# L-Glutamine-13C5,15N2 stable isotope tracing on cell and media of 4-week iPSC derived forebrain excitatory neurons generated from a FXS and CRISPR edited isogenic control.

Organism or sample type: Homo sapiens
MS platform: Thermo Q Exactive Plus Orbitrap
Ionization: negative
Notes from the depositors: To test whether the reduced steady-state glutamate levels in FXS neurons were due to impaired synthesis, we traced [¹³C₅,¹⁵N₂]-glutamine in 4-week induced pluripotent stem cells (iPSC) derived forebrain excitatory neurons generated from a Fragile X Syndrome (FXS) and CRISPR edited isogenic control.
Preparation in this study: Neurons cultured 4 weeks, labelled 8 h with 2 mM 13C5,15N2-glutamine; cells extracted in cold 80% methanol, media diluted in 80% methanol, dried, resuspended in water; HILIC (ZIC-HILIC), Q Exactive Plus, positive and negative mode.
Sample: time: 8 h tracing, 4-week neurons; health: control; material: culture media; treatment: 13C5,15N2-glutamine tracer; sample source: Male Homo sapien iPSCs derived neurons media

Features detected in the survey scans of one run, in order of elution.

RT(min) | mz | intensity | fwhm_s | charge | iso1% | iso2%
11.47 | 89.013 | 8.2e4 | 7 | - | - | -
11.47 | 94.003 | 7.9e4 | 4 | - | - | -
11.47 | 160.062 | 7.7e4 | 7 | - | - | -
11.53 | 304.061 | 1.4e5 | 12 | 1 | 19 | 4
11.60 | 131.035 | 5.9e5 | 6 | - | - | -
11.60 | 238.870 | 2.5e5 | 40 | - | - | -
11.60 | 228.089 | 8.9e4 | 4 | - | - | -
11.60 | 162.893 | 7.9e4 | 32 | - | - | -
11.67 | 78.958 | 7.7e5 | 15 | - | - | -
11.67 | 131.035 | 1.2e5 | 6 | - | - | -
11.67 | 297.153 | 8.8e4 | 84 | - | - | -
11.74 | 234.872 | 2.1e5 | 39 | - | - | -
11.74 | 242.873 | 1.4e5 | 38 | - | - | -
11.74 | 386.034 | 1.2e5 | 13 | - | - | -
11.74 | 265.148 | 9.8e4 | 75 | - | - | -
11.77 | 101.023 | 4.3e5 | 12 | - | - | -
11.77 | 240.871 | 3.4e5 | 44 | - | - | -
11.77 | 136.051 | 2.4e5 | 15 | - | - | -
11.77 | 131.035 | 2.1e5 | 7 | - | - | -
11.77 | 579.028 | 9.5e4 | 12 | 1 | 52 | 30
11.81 | 237.871 | 2.3e5 | 46 | - | - | -
11.81 | 239.871 | 1.4e5 | 44 | - | - | -
11.84 | 136.949 | 1.2e5 | 100 | - | - | -
11.84 | 236.870 | 1.2e5 | 40 | - | - | -
11.84 | 176.941 | 1.1e5 | 89 | - | - | -
11.84 | 196.928 | 7.2e4 | 97 | - | - | -
11.89 | 78.958 | 7.0e5 | 132 | - | - | -
11.93 | 158.943 | 1.8e5 | 90 | - | - | -
11.96 | 74.992 | 1.6e5 | 86 | - | - | -
11.98 | 118.050 | 1.2e5 | 113 | - | - | -
11.98 | 180.957 | 8.7e4 | 64 | - | - | -
12.01 | 131.035 | 5.5e5 | 12 | - | - | -
12.01 | 136.051 | 4.4e5 | 16 | - | - | -
12.01 | 157.051 | 3.9e5 | 14 | - | - | -
12.01 | 108.019 | 2.4e5 | 12 | - | - | -
12.01 | 147.067 | 2.4e5 | 25 | - | - | -
12.01 | 93.008 | 2.1e5 | 6 | - | - | -
12.01 | 187.062 | 1.9e5 | 14 | - | - | -
12.01 | 160.051 | 1.7e5 | 12 | - | - | -
12.01 | 198.078 | 1.6e5 | 26 | - | - | -
